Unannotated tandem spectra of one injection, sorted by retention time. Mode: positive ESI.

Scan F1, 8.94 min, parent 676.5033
115.1114; 79 | 117.0907; 100 | 159.1389; 13 | 173.1540; 37 | 175.1350; 59 | 231.1961; 18 | 233.1774; 45 | 291.2182; 14 | 673.1227; 12 | 674.6205; 18

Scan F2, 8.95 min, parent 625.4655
477.9919; 2 | 540.0063; 6 | 558.0159; 2 | 622.0286; 100 | 623.0320; 28 | 625.4653; 90

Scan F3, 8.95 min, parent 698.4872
115.1101; 2 | 173.1504; 1 | 214.1567; 1 | 243.1750; 1 | 272.1909; 1 | 359.2633; 1 | 429.2753; 1 | 696.0068; 4 | 696.5157; 3 | 698.4869; 100

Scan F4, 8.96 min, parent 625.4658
393.9724; 2 | 475.9956; 2 | 477.9890; 2 | 540.0056; 5 | 558.0159; 2 | 622.0292; 100 | 623.0322; 30 | 625.4655; 74

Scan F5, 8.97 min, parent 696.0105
115.1120; 28 | 173.1523; 37 | 175.1371; 26 | 214.1544; 50 | 272.2018; 31 | 692.4499; 22 | 693.4580; 26 | 693.5018; 29 | 693.5349; 40 | 696.0093; 100

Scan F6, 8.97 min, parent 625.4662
393.9723; 2 | 475.9934; 2 | 477.9870; 3 | 540.0044; 6 | 558.0173; 3 | 622.0284; 100 | 623.0312; 27 | 625.4653; 24

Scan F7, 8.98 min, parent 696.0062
115.1106; 34 | 117.0899; 20 | 175.1344; 25 | 190.8965; 27 | 214.1547; 45 | 282.8406; 20 | 331.2482; 24 | 693.5108; 51 | 693.6022; 27 | 696.0150; 100

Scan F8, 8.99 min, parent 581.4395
193.1561; 3 | 227.9292; 3 | 247.9429; 3 | 253.3037; 3 | 282.2812; 4 | 558.0199; 5 | 578.3918; 3 | 579.4517; 5 | 579.5552; 7 | 581.4403; 100

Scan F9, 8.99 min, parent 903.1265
125.0969; 6 | 133.1026; 5 | 212.0926; 6 | 351.2507; 8 | 866.5564; 5 | 894.6757; 5 | 900.6501; 8 | 901.1426; 8 | 901.6097; 19 | 903.1219; 100

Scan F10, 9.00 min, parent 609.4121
108.0844; 24 | 283.2642; 18 | 310.3086; 21 | 351.2597; 18 | 588.5231; 18 | 589.5383; 27 | 606.6006; 29 | 607.3878; 33 | 607.4767; 30 | 609.4105; 100

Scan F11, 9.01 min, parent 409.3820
95.0813; 8 | 111.0781; 8 | 159.1126; 9 | 187.0395; 9 | 187.1519; 12 | 188.1627; 9 | 233.2280; 10 | 327.3094; 11 | 407.3699; 11 | 409.3860; 100

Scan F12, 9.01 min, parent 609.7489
117.0925; 11 | 186.1256; 14 | 215.8221; 11 | 279.2753; 8 | 327.1639; 9 | 504.4891; 8 | 606.6007; 19 | 607.4074; 10 | 607.6002; 16 | 609.7463; 100

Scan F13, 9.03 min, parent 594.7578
81.0356; 29 | 87.0437; 35 | 108.0867; 44 | 137.1031; 27 | 176.7928; 26 | 195.8037; 30 | 215.1499; 35 | 394.3433; 25 | 411.3600; 100 | 447.2879; 35

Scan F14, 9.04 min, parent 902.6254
117.0931; 4 | 176.1374; 5 | 349.0163; 4 | 505.3553; 4 | 686.7796; 4 | 885.7425; 4 | 899.6180; 4 | 900.1577; 5 | 900.6340; 11 | 902.6224; 100

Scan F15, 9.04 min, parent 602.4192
302.2071; 18 | 317.1737; 100 | 318.1746; 27 | 319.1886; 32 | 411.3625; 100 | 412.3592; 32 | 525.3448; 42 | 599.4235; 24 | 599.4811; 31 | 600.4313; 20

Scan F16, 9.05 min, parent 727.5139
125.0833; 5 | 233.1830; 6 | 262.2511; 10 | 546.5176; 7 | 708.5757; 7 | 709.5945; 7 | 723.5709; 5 | 725.4652; 10 | 725.5387; 10 | 727.5104; 100

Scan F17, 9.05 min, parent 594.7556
108.0845; 35 | 117.0901; 30 | 186.1281; 65 | 195.8059; 100 | 215.1441; 58 | 302.2052; 52 | 310.3047; 31 | 311.3080; 30 | 383.1741; 30 | 593.0527; 30

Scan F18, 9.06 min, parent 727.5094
115.0770; 4 | 117.0881; 4 | 311.8732; 4 | 724.5283; 5 | 724.5611; 6 | 725.0220; 5 | 725.5113; 9 | 725.5914; 7 | 725.9838; 4 | 727.5122; 100

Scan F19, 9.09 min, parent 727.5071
117.0933; 2 | 185.1312; 1 | 272.1924; 1 | 282.2747; 1 | 316.1933; 1 | 724.4562; 1 | 724.5560; 1 | 725.0295; 5 | 725.5347; 4 | 727.5078; 100

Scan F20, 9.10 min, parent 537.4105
125.0841; 5 | 168.1007; 5 | 250.2554; 9 | 269.1350; 4 | 281.1105; 4 | 281.2969; 4 | 282.2743; 8 | 284.8131; 5 | 309.1317; 4 | 537.4122; 100

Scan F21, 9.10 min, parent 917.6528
175.1304; 5 | 190.1756; 5 | 195.1530; 5 | 244.1683; 6 | 486.3418; 5 | 677.9824; 4 | 913.6478; 9 | 914.7087; 4 | 915.6473; 6 | 917.6501; 100

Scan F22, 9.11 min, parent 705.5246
115.1114; 81 | 117.0899; 100 | 173.1533; 60 | 175.1294; 50 | 233.1708; 36 | 291.2155; 23 | 349.2644; 18 | 701.5450; 30 | 703.5106; 38 | 705.5184; 31

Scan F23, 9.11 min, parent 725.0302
173.1552; 36 | 193.1526; 33 | 214.1570; 58 | 262.2575; 31 | 721.4951; 83 | 721.6452; 45 | 721.8115; 100 | 722.1467; 39 | 723.4940; 47 | 725.0242; 86

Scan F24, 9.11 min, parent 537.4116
133.0844; 10 | 163.1059; 12 | 215.0983; 10 | 282.2701; 11 | 338.2918; 9 | 380.1689; 11 | 522.4575; 11 | 522.5055; 11 | 535.3300; 12 | 537.4144; 100

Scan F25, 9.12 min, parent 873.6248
113.0909; 2 | 116.0783; 2 | 117.0912; 2 | 704.5305; 2 | 865.4677; 3 | 869.6530; 3 | 870.6017; 2 | 870.6655; 2 | 871.6936; 3 | 873.6284; 100

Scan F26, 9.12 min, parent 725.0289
81.0299; 28 | 173.1546; 35 | 262.2513; 40 | 443.3114; 25 | 721.5126; 25 | 721.8254; 68 | 722.1586; 43 | 722.4714; 31 | 723.4619; 34 | 725.0269; 100

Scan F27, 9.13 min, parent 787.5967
608.5605; 12 | 623.4924; 19 | 626.5790; 28 | 627.5717; 31 | 728.0197; 13 | 783.5644; 13 | 784.8583; 18 | 785.5325; 26 | 785.6292; 19 | 787.5850; 100

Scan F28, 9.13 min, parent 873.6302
348.2614; 2 | 371.2847; 2 | 469.3474; 2 | 603.4743; 2 | 740.5486; 2 | 869.5931; 3 | 869.6437; 3 | 870.6600; 2 | 871.6317; 4 | 873.6262; 100

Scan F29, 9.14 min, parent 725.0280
173.1555; 28 | 233.1794; 23 | 235.1587; 21 | 272.1993; 32 | 301.2139; 30 | 467.3051; 23 | 721.8195; 56 | 722.1564; 25 | 722.5575; 26 | 725.0347; 100

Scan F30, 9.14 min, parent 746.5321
115.1144; 19 | 135.0720; 13 | 173.1579; 21 | 175.1333; 13 | 214.1555; 29 | 287.1786; 14 | 383.2764; 14 | 487.3297; 17 | 743.5640; 100 | 744.5604; 80

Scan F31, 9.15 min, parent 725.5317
115.1110; 30 | 173.1525; 25 | 272.1930; 41 | 721.8122; 62 | 722.1392; 38 | 722.4875; 36 | 723.4791; 42 | 723.5338; 39 | 723.5715; 48 | 725.5278; 100

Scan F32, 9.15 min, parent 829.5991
110.0793; 4 | 199.1210; 4 | 217.0961; 4 | 297.0977; 4 | 825.5831; 7 | 826.6284; 5 | 827.5762; 4 | 827.6493; 4 | 827.8668; 4 | 829.6025; 100

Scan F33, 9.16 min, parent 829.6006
171.0276; 2 | 227.2052; 2 | 249.0759; 2 | 399.3521; 2 | 726.4836; 2 | 826.5387; 2 | 826.5977; 2 | 826.6616; 3 | 827.6329; 2 | 829.5996; 100

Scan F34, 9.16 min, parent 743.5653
173.1524; 10 | 184.8783; 5 | 227.2011; 5 | 253.1501; 5 | 692.4678; 10 | 741.1744; 7 | 741.5325; 9 | 741.5847; 14 | 741.8345; 11 | 743.5645; 100

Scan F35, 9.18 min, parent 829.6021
225.1275; 1 | 284.8066; 1 | 541.3726; 2 | 668.5870; 2 | 729.0297; 1 | 825.5883; 2 | 825.6462; 2 | 826.6602; 2 | 827.5978; 3 | 829.6009; 100

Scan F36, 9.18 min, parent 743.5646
89.0609; 9 | 203.1337; 13 | 272.2004; 12 | 740.0322; 11 | 740.5472; 17 | 741.0062; 10 | 741.5354; 29 | 741.5902; 26 | 741.8400; 15 | 743.5595; 100

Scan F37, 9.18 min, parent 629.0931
117.0912; 19 | 140.0540; 16 | 190.8976; 29 | 447.3589; 44 | 496.8242; 16 | 626.4636; 12 | 626.5076; 22 | 627.4824; 16 | 627.5319; 16 | 629.0913; 100

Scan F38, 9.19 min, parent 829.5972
99.0814; 5 | 147.1122; 4 | 179.1179; 3 | 255.2368; 3 | 497.3193; 3 | 668.5810; 4 | 825.6574; 4 | 826.6054; 4 | 827.6152; 6 | 829.5992; 100

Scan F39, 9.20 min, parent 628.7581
190.8996; 14 | 269.9471; 15 | 310.3038; 17 | 389.2532; 17 | 447.3578; 25 | 463.0093; 14 | 612.4150; 20 | 625.5074; 23 | 626.4806; 21 | 628.7585; 100

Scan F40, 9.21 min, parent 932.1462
233.1728; 7 | 331.2138; 6 | 398.3072; 6 | 505.3239; 5 | 603.4473; 5 | 652.8525; 5 | 928.3649; 6 | 930.1686; 11 | 930.6343; 7 | 932.1423; 100

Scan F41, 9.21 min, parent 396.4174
113.0679; 27 | 130.0976; 27 | 131.0782; 14 | 136.1143; 12 | 137.1339; 17 | 172.1685; 16 | 184.8611; 12 | 213.1572; 14 | 227.1847; 12 | 396.4215; 100

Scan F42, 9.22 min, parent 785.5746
267.9186; 1 | 557.3797; 1 | 585.3933; 1 | 726.4608; 1 | 782.5068; 2 | 782.5861; 1 | 783.5417; 3 | 783.5933; 2 | 784.0366; 1 | 785.5744; 100

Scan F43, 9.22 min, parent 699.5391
87.0468; 4 | 199.1814; 4 | 248.8309; 4 | 359.2246; 4 | 575.8678; 4 | 696.4812; 6 | 696.5406; 6 | 697.4716; 8 | 697.5620; 15 | 699.5399; 100

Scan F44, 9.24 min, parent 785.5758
175.1382; 4 | 177.1189; 3 | 197.1623; 3 | 255.2249; 3 | 265.1689; 3 | 283.2601; 3 | 474.3517; 2 | 782.5920; 4 | 783.1844; 2 | 785.5742; 100

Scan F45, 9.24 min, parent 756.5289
190.1331; 5 | 273.1762; 5 | 283.2542; 6 | 330.2267; 4 | 701.8339; 5 | 753.5639; 8 | 754.0559; 10 | 754.5560; 10 | 754.6064; 4 | 756.5280; 100

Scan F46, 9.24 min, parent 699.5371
206.1423; 5 | 267.8458; 7 | 293.2090; 5 | 399.3037; 5 | 467.3226; 5 | 499.3708; 5 | 696.5425; 5 | 697.4572; 10 | 697.5295; 14 | 699.5366; 100

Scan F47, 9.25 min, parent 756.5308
87.0457; 5 | 173.1546; 3 | 282.2829; 3 | 330.2354; 3 | 398.7963; 3 | 505.3899; 3 | 753.5718; 4 | 753.6068; 4 | 754.0480; 6 | 756.5307; 100

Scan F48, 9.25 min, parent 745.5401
101.0950; 21 | 115.1147; 31 | 173.1504; 32 | 185.1331; 17 | 214.1534; 38 | 231.1952; 19 | 243.1774; 20 | 741.5468; 59 | 742.5609; 100 | 743.5569; 25

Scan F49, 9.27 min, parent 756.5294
173.1564; 2 | 282.2860; 2 | 290.2261; 2 | 585.4542; 2 | 713.1945; 2 | 753.5631; 5 | 754.0429; 3 | 754.4782; 2 | 754.5590; 3 | 756.5294; 100

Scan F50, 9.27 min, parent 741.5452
81.0352; 3 | 115.1132; 3 | 117.0895; 3 | 173.1549; 4 | 185.1324; 5 | 214.1562; 4 | 233.1749; 3 | 272.1990; 3 | 739.5862; 4 | 741.5500; 100

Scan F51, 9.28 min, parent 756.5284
101.0922; 2 | 173.1502; 1 | 233.1767; 2 | 272.1860; 2 | 359.2625; 2 | 371.2689; 1 | 753.5703; 3 | 754.0653; 6 | 754.5693; 5 | 756.5273; 100

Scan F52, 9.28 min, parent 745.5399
115.1121; 26 | 173.1547; 25 | 185.1352; 10 | 214.1555; 20 | 231.1952; 11 | 243.1774; 27 | 289.2322; 11 | 741.5516; 81 | 742.5505; 100 | 743.5544; 26

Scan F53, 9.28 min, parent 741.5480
81.0318; 7 | 101.0970; 3 | 115.1130; 8 | 173.1554; 4 | 175.1342; 3 | 214.1540; 6 | 243.1772; 5 | 272.1927; 3 | 719.6201; 3 | 741.5477; 100

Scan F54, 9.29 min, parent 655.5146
101.0973; 5 | 115.0760; 10 | 175.1338; 6 | 206.1557; 7 | 310.3099; 11 | 437.2721; 7 | 653.4418; 7 | 653.5377; 17 | 653.6188; 10 | 655.5148; 100

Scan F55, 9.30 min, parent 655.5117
108.0900; 10 | 308.2955; 14 | 310.3125; 8 | 415.2792; 9 | 431.2690; 10 | 652.4327; 15 | 652.9563; 9 | 653.4443; 12 | 653.5401; 15 | 655.5167; 100

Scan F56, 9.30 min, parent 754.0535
133.0858; 20 | 173.1545; 34 | 214.1585; 23 | 390.3046; 25 | 478.3697; 17 | 486.3455; 17 | 495.3529; 25 | 506.3402; 17 | 621.4189; 30 | 754.0470; 100

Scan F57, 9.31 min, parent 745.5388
115.1121; 71 | 117.0904; 39 | 173.1548; 100 | 185.1337; 75 | 214.1556; 99 | 243.1777; 81 | 272.1984; 67 | 272.6971; 34 | 301.2195; 35 | 742.5427; 46

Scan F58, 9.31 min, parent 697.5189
175.1359; 4 | 224.1676; 3 | 232.1832; 3 | 366.1548; 2 | 518.3184; 3 | 680.0840; 3 | 693.4651; 3 | 694.6003; 3 | 695.4944; 3 | 697.5237; 100

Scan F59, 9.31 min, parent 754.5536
115.0746; 43 | 173.1565; 41 | 195.1507; 26 | 269.1683; 26 | 279.2037; 25 | 301.2227; 32 | 330.2379; 26 | 429.2661; 27 | 737.5020; 27 | 754.5461; 100

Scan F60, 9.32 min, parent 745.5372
81.0320; 29 | 115.1116; 60 | 173.1531; 89 | 185.1328; 35 | 214.1557; 90 | 231.1976; 22 | 233.1768; 23 | 243.1754; 100 | 272.1975; 37 | 301.2173; 25
